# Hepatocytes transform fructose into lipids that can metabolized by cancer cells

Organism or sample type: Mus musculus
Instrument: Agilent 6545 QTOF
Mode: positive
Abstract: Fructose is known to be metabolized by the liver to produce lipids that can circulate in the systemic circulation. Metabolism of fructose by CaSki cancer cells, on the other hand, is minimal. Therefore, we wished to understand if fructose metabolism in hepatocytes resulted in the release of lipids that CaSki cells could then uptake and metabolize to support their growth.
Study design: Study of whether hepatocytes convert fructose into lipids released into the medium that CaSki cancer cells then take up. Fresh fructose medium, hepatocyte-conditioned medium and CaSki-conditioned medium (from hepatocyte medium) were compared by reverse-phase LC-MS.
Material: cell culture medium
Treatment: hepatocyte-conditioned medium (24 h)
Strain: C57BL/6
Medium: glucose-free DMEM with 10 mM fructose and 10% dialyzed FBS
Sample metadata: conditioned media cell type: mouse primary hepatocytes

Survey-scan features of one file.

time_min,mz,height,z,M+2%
23.12,836.6,2.4e2,-,-
23.13,870.8,2.7e2,-,-
23.16,1128.3,3.8e2,1,-
23.17,1156.3,5.4e2,1,-
23.18,1155.3,4.3e2,-,-
23.19,766.6,3.9e2,-,-
23.20,369.4,3.2e2,-,-
23.20,766.7,3.6e2,-,-
23.21,687.6,4.8e2,-,-
23.21,716.4,3.6e2,-,-
23.21,864.5,3.0e2,-,-
23.22,792.6,3.2e2,-,-
23.23,770.7,4.1e2,-,-
23.26,700.6,4.5e2,-,-
23.26,371.2,3.5e2,-,-
23.28,705.6,3.6e2,-,-
23.31,225.2,4.1e2,-,-
23.33,901.7,4.0e2,-,-
23.35,794.7,3.8e2,-,-
23.35,821.7,3.5e2,-,-
23.37,792.6,3.0e2,-,-
23.38,440.4,4.0e2,-,-
23.39,851.7,3.8e2,-,-
23.40,1229.3,4.2e2,-,-
23.40,744.5,3.3e2,-,-
23.41,1203.3,5.2e2,1,-
23.44,942.8,4.4e2,-,-
23.46,672.4,3.2e2,-,-
23.49,922.8,5.4e2,1,-
23.49,927.7,3.8e2,-,-
23.50,808.7,3.4e2,-,-
23.50,899.8,3.2e2,-,-
23.54,834.8,3.4e2,-,-
23.57,792.6,3.6e2,-,-
23.59,529.4,3.1e2,-,-
23.60,1304.4,4.2e2,1,-
23.60,225.2,4.1e2,-,-
23.63,924.8,3.7e2,-,-
23.64,663.5,3.3e2,-,-
23.64,678.5,2.6e2,-,-
23.64,211.2,3.4e2,-,-
23.64,672.4,2.8e2,-,-
23.65,796.7,4.1e2,-,-
23.65,371.2,3.8e2,-,-
23.65,936.6,3.6e2,-,-
23.66,849.6,4.6e2,-,-
23.66,828.7,2.9e2,-,-
23.68,1157.0,5.3e2,1,-
23.69,1145.0,4.0e2,-,-
23.70,864.5,3.4e2,-,-
23.71,893.8,4.1e2,-,-
23.72,932.9,4.2e2,-,-
23.73,901.8,5.5e2,-,-
23.73,908.6,3.2e2,-,-
23.74,958.9,3.8e2,1,-
23.75,900.8,5.5e2,-,-
23.75,211.2,3.6e2,-,-
23.75,970.9,2.6e2,-,-
23.76,1377.4,3.3e2,-,-
23.76,678.5,2.6e2,-,-
23.77,1379.4,3.8e2,1,-
23.78,905.8,3.4e2,-,-
23.81,980.6,2.6e2,-,-
23.83,836.7,4.4e2,-,-
23.83,478.4,3.1e2,-,-
23.86,678.5,3.0e2,-,-
23.87,862.8,3.2e2,-,-
23.88,908.5,2.5e2,-,-
23.89,864.5,2.9e2,-,-
23.92,792.6,3.5e2,-,-
23.92,1452.4,3.2e2,1,-
23.97,722.5,2.9e2,-,-
23.98,688.6,4.5e2,-,-
23.98,529.4,4.4e2,-,-
23.98,936.6,4.1e2,-,-
23.99,894.8,3.3e2,-,-
24.01,934.9,4.5e2,1,-
24.01,980.6,2.7e2,-,-
24.02,922.9,3.8e2,-,-
24.02,960.9,4.5e2,1,-
24.02,972.9,3.7e2,1,-
24.05,792.6,3.4e2,-,-
24.07,284.3,4.9e2,-,-
24.07,720.6,3.6e2,-,-
24.09,719.6,5.2e2,-,-
24.09,672.4,3.3e2,-,-
24.09,482.4,2.8e2,-,-
24.12,744.5,2.9e2,-,-
24.12,766.5,2.8e2,-,-
24.17,678.5,2.8e2,-,-
24.17,864.5,2.9e2,-,-
24.21,908.6,3.1e2,-,-
24.22,672.4,3.5e2,-,-
24.25,371.2,3.6e2,-,-
24.26,678.5,3.6e2,-,-
24.27,482.4,2.9e2,-,-
24.28,974.9,5.3e2,1,-
24.28,711.5,3.5e2,-,-
24.28,922.9,3.4e2,-,-
24.29,852.8,3.3e2,-,-
